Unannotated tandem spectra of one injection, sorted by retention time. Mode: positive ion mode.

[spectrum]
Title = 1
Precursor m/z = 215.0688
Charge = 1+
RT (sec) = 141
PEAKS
71.0735 [5]
83.1135 [17]
97.0368 [10]
101.0732 [24]
119.0551 [100]
165.0507 [11]
197.0795 [5]

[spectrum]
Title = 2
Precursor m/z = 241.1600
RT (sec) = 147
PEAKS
133.0882 [11]
134.1800 [11]
135.0756 [22]
150.0746 [9]
153.1375 [6]
163.1318 [5]
177.1898 [6]
179.0894 [14]
181.0051 [100]
197.2184 [5]
198.1274 [36]
199.0860 [7]
205.1671 [8]
209.2146 [10]
223.1511 [71]
224.2469 [9]

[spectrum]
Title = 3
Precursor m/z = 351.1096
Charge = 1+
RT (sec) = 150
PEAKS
136.1044 [6]
137.0593 [8]
163.1616 [8]
192.1030 [8]
193.1136 [7]
210.1630 [39]
211.1704 [21]
237.0507 [56]
238.0227 [56]
251.2932 [5]
263.2250 [9]
268.9890 [100]
291.2299 [18]
293.2143 [13]
304.3682 [7]
315.3165 [6]
332.2828 [23]
333.2533 [22]

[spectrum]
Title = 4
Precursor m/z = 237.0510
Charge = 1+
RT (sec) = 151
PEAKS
119.0330 [25]
173.0708 [12]
179.0660 [8]
205.0462 [100]
219.1671 [48]
220.1760 [5]

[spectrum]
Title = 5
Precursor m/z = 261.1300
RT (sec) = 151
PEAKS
183.0436 [100]
225.1911 [5]
228.9965 [100]

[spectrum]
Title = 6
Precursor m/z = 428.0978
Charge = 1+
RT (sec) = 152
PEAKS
181.1226 [11]
239.1148 [6]
255.1780 [6]
295.1505 [7]
296.1865 [5]
297.7943 [8]
309.2695 [7]
313.2921 [9]
315.0021 [100]
339.2894 [6]
345.3784 [7]
346.1086 [34]
367.3037 [7]
368.1806 [9]
382.2596 [5]
395.7647 [8]
410.3206 [11]
411.3452 [29]

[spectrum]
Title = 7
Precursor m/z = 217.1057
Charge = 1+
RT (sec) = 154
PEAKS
111.0869 [6]
121.1432 [4]
129.0709 [8]
153.0141 [20]
154.1312 [13]
155.0565 [73]
173.0956 [100]
185.0719 [11]
199.0831 [90]

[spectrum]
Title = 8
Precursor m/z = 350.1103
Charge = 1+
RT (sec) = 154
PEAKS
136.1140 [14]
173.1626 [6]
210.1459 [28]
237.0287 [100]
304.2923 [4]
318.2381 [5]
331.4127 [9]
332.3868 [12]

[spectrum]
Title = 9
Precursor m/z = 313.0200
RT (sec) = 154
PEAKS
123.1168 [21]
137.1108 [14]
181.1033 [100]
183.0560 [28]
190.1425 [34]
195.1350 [32]
225.0724 [15]
226.9753 [29]
231.0871 [37]
237.2706 [33]
238.1548 [38]
253.2397 [56]
255.2549 [33]
267.2145 [19]
269.1682 [23]
281.1278 [30]
295.2088 [67]
296.3173 [12]

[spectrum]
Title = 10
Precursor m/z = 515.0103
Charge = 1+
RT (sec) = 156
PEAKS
104.9927 [33]
186.9965 [100]
269.0001 [52]

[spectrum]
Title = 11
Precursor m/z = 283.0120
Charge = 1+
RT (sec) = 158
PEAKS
89.0442 [49]
133.0652 [80]
169.0936 [4]
177.1091 [100]
195.1658 [15]
201.1480 [5]
207.1363 [8]
208.2266 [11]
209.1414 [9]
221.1952 [10]
223.1620 [29]
239.1596 [13]
265.1848 [31]
266.2427 [7]

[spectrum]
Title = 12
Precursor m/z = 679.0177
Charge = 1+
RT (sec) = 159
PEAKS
104.9926 [11]
186.9964 [49]
268.9999 [100]

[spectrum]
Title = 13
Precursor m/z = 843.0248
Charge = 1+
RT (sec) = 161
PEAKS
514.9413 [14]
596.9599 [4]
678.9551 [100]
760.9973 [39]

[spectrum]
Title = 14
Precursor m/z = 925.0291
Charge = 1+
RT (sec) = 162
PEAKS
597.0197 [8]
679.0870 [6]
760.2048 [14]
761.1145 [100]
843.0057 [94]

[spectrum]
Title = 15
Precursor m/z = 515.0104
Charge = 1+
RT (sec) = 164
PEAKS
104.9926 [33]
186.9963 [100]
268.9998 [48]

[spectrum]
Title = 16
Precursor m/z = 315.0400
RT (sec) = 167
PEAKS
105.0460 [9]
124.0189 [10]
138.0219 [25]
154.9977 [15]
156.0717 [28]
169.0269 [30]
170.0269 [37]
181.1228 [10]
197.1508 [10]
199.0443 [11]
213.1352 [22]
233.1367 [34]
255.1996 [23]
257.1894 [16]
269.1489 [12]
271.2148 [16]
283.0183 [100]
297.2419 [31]

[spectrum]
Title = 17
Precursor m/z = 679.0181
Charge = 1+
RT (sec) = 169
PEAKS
104.9925 [12]
186.9964 [50]
268.9998 [100]

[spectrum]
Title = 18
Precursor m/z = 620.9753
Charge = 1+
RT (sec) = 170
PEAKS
456.9516 [35]
538.9690 [100]
561.2565 [6]
603.3944 [6]

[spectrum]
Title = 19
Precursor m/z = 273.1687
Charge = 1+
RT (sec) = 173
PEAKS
133.0978 [100]
171.1645 [5]
191.1534 [6]
198.0863 [9]
209.1022 [10]
213.1758 [6]
215.0823 [8]
230.1282 [6]
231.1779 [6]
237.2294 [5]
241.2293 [10]
255.2500 [84]
256.2339 [20]

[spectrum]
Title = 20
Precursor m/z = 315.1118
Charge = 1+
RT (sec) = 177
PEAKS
133.1012 [11]
165.2101 [16]
177.2057 [9]
187.1495 [17]
209.0869 [19]
217.2590 [10]
226.2049 [15]
233.1783 [9]
244.3010 [10]
255.1835 [30]
257.2654 [11]
269.1534 [36]
273.2046 [14]
279.1420 [10]
283.1020 [38]
287.2351 [13]
297.2270 [100]
298.2566 [17]

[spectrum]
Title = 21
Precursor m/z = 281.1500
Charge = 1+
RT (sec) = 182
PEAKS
140.1440 [8]
146.0642 [4]
147.0678 [5]
148.0601 [13]
188.0910 [7]
189.0971 [7]
205.1062 [18]
206.1123 [20]
220.1173 [47]
221.1233 [100]
248.1119 [5]
249.1182 [11]

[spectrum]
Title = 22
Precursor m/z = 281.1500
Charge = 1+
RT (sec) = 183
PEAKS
123.1470 [6]
140.1874 [9]
148.1141 [14]
193.1692 [6]
205.1086 [18]
206.1840 [17]
207.1986 [4]
220.2152 [7]
221.1567 [33]
223.1017 [6]
235.1393 [10]
245.1099 [9]
248.1077 [55]
249.1029 [100]
253.2231 [5]
263.1850 [64]

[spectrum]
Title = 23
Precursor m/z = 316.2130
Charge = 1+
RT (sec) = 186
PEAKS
102.1137 [41]
123.1084 [8]
176.1020 [12]
184.1778 [9]
216.1121 [88]
216.7680 [4]
260.1596 [6]
298.1582 [6]
299.1189 [10]
316.2170 [100]

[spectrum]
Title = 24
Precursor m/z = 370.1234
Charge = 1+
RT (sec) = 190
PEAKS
156.1087 [7]
167.1091 [6]
281.2137 [5]
294.0699 [15]
311.2578 [42]
312.2443 [21]
322.1343 [100]
335.2533 [4]
338.0842 [47]
351.2084 [5]
352.1821 [12]
353.2059 [11]

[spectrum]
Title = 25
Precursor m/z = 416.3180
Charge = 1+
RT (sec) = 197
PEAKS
169.1982 [1]
285.0038 [1]
328.1687 [1]
339.2021 [1]
341.1778 [1]
356.0527 [1]
357.1902 [2]
358.3509 [1]
359.1486 [1]
371.2407 [1]
373.1285 [1]
381.2587 [3]
384.2628 [2]
385.1623 [1]
390.9882 [1]
398.2814 [5]
399.2177 [15]
416.3192 [100]

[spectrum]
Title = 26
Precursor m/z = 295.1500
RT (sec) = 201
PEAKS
162.0414 [100]
295.1514 [14]

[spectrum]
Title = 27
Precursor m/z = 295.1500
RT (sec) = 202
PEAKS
162.0613 [100]
277.1635 [28]

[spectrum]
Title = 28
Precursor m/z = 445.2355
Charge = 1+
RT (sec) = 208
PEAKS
385.2411 [9]
401.1036 [6]
427.2616 [31]
428.2941 [100]
429.1531 [15]
436.8474 [5]

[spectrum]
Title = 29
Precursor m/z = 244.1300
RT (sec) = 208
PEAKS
170.0553 [100]
188.0658 [55]
244.1290 [57]

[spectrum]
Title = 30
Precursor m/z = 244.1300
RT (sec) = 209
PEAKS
170.0465 [24]
188.0648 [100]
212.1644 [11]
226.1863 [24]
227.1972 [12]

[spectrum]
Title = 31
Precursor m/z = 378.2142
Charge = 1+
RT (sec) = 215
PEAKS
97.1358 [6]
99.0654 [8]
113.0794 [5]
123.1020 [6]
157.0136 [5]
248.2451 [8]
318.2471 [7]
320.2506 [4]
321.9300 [7]
332.3396 [10]
336.1729 [4]
337.1687 [6]
343.2409 [9]
346.3830 [100]
360.2660 [39]
361.2990 [27]

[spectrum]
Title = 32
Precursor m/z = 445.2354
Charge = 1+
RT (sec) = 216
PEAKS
271.2639 [6]
313.1545 [4]
385.0304 [5]
387.1333 [4]
427.2993 [29]
428.3230 [100]
429.1237 [11]

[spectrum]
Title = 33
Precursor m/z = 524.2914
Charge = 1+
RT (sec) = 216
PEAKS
103.9458 [10]
133.0868 [19]
140.0731 [11]
180.0897 [12]
184.1663 [12]
335.6785 [13]
341.1978 [12]
474.1276 [13]
477.3618 [11]
506.9633 [100]

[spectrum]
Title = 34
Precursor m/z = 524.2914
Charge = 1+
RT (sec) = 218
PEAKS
444.3114 [100]
506.3811 [9]
507.0389 [21]
515.8035 [22]
516.4666 [6]

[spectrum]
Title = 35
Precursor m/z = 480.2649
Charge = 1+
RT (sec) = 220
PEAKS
400.3074 [40]
420.1613 [8]
421.1747 [6]
424.2285 [14]
425.0931 [20]
451.2697 [4]
462.1678 [20]
463.1764 [100]
464.2691 [8]
471.9629 [20]

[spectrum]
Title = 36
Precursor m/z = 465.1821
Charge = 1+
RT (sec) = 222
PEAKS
387.1695 [63]
409.1605 [45]
433.1428 [100]

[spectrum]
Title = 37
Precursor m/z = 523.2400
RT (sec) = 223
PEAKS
279.1316 [5]
353.2957 [6]
409.2665 [6]
423.3542 [6]
425.2005 [7]
435.2979 [8]
463.0958 [41]
464.0111 [9]
465.1565 [100]
477.6872 [8]
479.1609 [11]
487.3988 [7]
494.1277 [6]
504.1619 [7]
505.2103 [52]
506.2166 [33]
513.9163 [6]
514.7803 [9]

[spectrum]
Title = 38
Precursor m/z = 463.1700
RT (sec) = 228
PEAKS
275.0092 [17]
351.0408 [20]
407.1039 [100]
463.1674 [39]

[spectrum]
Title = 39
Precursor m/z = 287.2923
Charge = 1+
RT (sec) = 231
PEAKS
104.0616 [11]
128.0533 [13]
147.0922 [100]
201.0657 [6]
202.0815 [9]
227.1393 [4]
259.2397 [4]
269.1372 [20]

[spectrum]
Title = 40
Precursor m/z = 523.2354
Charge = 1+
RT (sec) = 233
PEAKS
435.2192 [5]
449.1679 [4]
463.1962 [21]
465.1954 [100]
479.2151 [4]
504.1906 [4]
505.2829 [23]
506.2430 [14]
514.7779 [5]

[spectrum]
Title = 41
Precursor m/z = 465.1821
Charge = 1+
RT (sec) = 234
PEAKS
331.1220 [4]
387.1738 [66]
408.2936 [5]
409.0943 [35]
433.1418 [100]

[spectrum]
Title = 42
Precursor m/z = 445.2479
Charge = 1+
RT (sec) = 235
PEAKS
385.2111 [4]
427.2450 [84]
428.3097 [100]
429.2414 [8]

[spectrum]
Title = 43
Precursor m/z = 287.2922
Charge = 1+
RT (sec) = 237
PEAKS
104.0726 [12]
128.0569 [14]
147.0805 [100]
269.2434 [11]

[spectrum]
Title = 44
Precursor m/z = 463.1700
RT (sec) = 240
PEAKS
275.0095 [14]
351.0413 [20]
407.1043 [100]
463.1688 [45]

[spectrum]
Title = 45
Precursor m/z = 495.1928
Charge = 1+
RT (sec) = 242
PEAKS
369.1891 [13]
385.1671 [4]
439.1141 [100]

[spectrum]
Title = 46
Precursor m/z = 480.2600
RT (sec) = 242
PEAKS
121.0649 [5]
133.0867 [12]
179.0487 [4]
180.0421 [13]
181.0259 [4]
195.0447 [9]
313.1236 [10]
351.0382 [7]
369.1850 [45]
405.3371 [5]
407.1043 [90]
424.1314 [50]
463.1670 [100]

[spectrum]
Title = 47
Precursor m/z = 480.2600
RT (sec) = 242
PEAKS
400.3656 [10]
424.1564 [9]
425.1732 [6]
463.1334 [100]
471.9146 [35]

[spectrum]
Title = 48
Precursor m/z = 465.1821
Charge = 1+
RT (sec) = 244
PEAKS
387.1534 [65]
409.1030 [41]
433.1168 [100]

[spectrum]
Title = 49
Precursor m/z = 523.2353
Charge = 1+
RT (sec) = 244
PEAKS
162.1856 [47]
181.9770 [47]
197.8047 [49]
326.9622 [48]
328.6998 [40]
351.0285 [50]
374.9139 [44]
433.1542 [100]
450.1053 [67]
465.1927 [88]
506.1729 [71]

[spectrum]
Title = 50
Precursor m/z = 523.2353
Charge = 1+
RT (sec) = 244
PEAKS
435.2735 [4]
463.2049 [15]
465.2334 [100]
505.2779 [11]
506.2993 [15]
514.9421 [4]

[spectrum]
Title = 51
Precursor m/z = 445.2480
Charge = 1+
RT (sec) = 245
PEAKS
385.1899 [4]
427.1908 [70]
428.3028 [100]
429.0803 [12]

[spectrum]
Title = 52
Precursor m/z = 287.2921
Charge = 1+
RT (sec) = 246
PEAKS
104.0567 [10]
128.0722 [13]
147.0892 [100]
269.2267 [5]

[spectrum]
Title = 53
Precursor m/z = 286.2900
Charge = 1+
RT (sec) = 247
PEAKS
104.1302 [12]
128.0861 [12]
146.0965 [7]
147.1722 [100]
201.0262 [7]

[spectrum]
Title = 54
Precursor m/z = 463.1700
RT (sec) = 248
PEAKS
275.0096 [11]
351.0413 [17]
407.1044 [100]
463.1672 [32]

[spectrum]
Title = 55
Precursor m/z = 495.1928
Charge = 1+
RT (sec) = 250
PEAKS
369.2259 [13]
439.1381 [100]

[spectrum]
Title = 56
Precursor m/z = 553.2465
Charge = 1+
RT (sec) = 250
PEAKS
106.8567 [6]
113.0262 [7]
369.1847 [19]
439.1306 [33]
495.1931 [100]

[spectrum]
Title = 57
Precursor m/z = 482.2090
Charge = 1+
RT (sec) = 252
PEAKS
440.2260 [17]
463.4406 [4]
464.2801 [14]
465.2309 [100]
473.2457 [8]

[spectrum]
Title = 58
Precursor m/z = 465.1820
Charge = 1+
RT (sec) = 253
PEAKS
387.2368 [60]
409.1664 [52]
433.1994 [100]

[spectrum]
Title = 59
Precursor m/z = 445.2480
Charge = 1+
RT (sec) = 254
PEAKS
255.0348 [21]
257.1228 [15]
285.2212 [13]
287.1119 [12]
339.1284 [13]
345.0997 [15]
385.1463 [69]
387.1893 [17]
401.0818 [25]
409.2129 [21]
417.2175 [12]
423.1045 [11]
427.3049 [89]
428.4023 [55]
429.2285 [100]
435.8572 [17]
436.9519 [15]
438.9300 [12]

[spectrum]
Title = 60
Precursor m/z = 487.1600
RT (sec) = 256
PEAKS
431.1925 [16]
439.9861 [60]
469.3259 [11]
476.3248 [7]
481.9870 [100]

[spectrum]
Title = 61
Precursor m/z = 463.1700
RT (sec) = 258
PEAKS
275.0094 [9]
351.0412 [18]
407.1041 [100]
463.1671 [27]

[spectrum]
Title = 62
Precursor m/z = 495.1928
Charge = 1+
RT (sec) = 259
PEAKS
369.1694 [14]
385.1509 [6]
439.0917 [100]
463.1360 [4]

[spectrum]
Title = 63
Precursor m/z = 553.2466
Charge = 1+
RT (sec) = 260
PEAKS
465.2126 [6]
466.2887 [7]
493.0981 [9]
495.2737 [100]
535.2966 [9]
544.9815 [12]

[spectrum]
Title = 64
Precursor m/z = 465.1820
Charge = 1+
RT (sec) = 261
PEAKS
331.1581 [4]
387.1944 [64]
408.2180 [6]
409.1285 [30]
433.1508 [100]

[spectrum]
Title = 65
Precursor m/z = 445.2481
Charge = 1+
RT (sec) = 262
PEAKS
195.0955 [8]
237.2858 [11]
305.2902 [8]
325.3253 [7]
354.3654 [8]
368.1803 [12]
371.1502 [12]
384.3748 [8]
385.2164 [30]
387.0677 [19]
399.3669 [16]
409.3956 [8]
413.2672 [7]
427.1797 [100]
428.1142 [11]
429.1978 [23]
436.7092 [9]
439.4701 [17]

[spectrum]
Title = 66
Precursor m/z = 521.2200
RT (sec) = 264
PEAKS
303.2544 [15]
335.3700 [19]
341.1110 [19]
363.2780 [16]
391.9109 [18]
433.1685 [32]
444.2333 [58]
461.1397 [75]
462.2145 [21]
463.2501 [31]
465.2254 [15]
469.3375 [26]
477.1331 [34]
479.1427 [22]
485.1043 [54]
491.1224 [24]
503.2198 [100]
504.3524 [71]

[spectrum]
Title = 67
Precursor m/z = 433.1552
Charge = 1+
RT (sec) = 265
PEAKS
321.0313 [23]
347.0970 [6]
377.0755 [100]
388.2097 [4]

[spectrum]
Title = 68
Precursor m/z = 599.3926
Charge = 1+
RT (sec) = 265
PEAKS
159.0313 [3]
166.1368 [3]
184.1741 [38]
202.0936 [4]
216.0949 [48]
298.1706 [66]
302.1901 [21]
385.2569 [28]
416.1772 [11]
459.3554 [5]
467.3405 [31]
499.2905 [46]
581.3065 [3]
599.4000 [100]

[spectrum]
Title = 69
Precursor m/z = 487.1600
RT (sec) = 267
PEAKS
375.1747 [14]
425.1106 [10]
426.1423 [13]
427.1870 [12]
431.1858 [100]
439.9402 [20]
469.1554 [23]
481.8931 [29]

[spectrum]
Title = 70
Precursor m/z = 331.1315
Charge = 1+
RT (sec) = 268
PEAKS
83.0625 [13]
101.0475 [4]
175.0122 [73]
180.9998 [7]
227.0381 [10]
231.0430 [45]
275.0735 [100]
303.2806 [5]
313.1869 [9]

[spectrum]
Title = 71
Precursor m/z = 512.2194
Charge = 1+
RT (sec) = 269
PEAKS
466.3326 [4]
467.2784 [23]
469.4588 [4]
494.3469 [11]
495.2282 [100]
506.1097 [5]

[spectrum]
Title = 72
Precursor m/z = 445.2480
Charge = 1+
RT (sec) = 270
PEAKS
124.1018 [17]
177.1691 [17]
269.1886 [19]
273.2154 [21]
289.1074 [18]
307.2209 [18]
313.2529 [29]
347.0960 [23]
379.2389 [19]
385.1092 [36]
399.3564 [16]
414.9724 [17]
426.2111 [17]
427.3037 [68]
428.2097 [100]
429.1449 [63]
436.8908 [45]
438.9418 [31]

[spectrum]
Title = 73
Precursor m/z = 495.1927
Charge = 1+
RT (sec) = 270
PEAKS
369.2188 [14]
439.1498 [100]
495.1896 [49]

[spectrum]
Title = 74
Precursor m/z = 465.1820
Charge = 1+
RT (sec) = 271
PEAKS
387.2216 [69]
409.1597 [25]
433.1642 [100]

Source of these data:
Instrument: LTQ Velos ETD
Method: lipidomics LC-MS/MS positive mode
Run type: pooled QC
Project: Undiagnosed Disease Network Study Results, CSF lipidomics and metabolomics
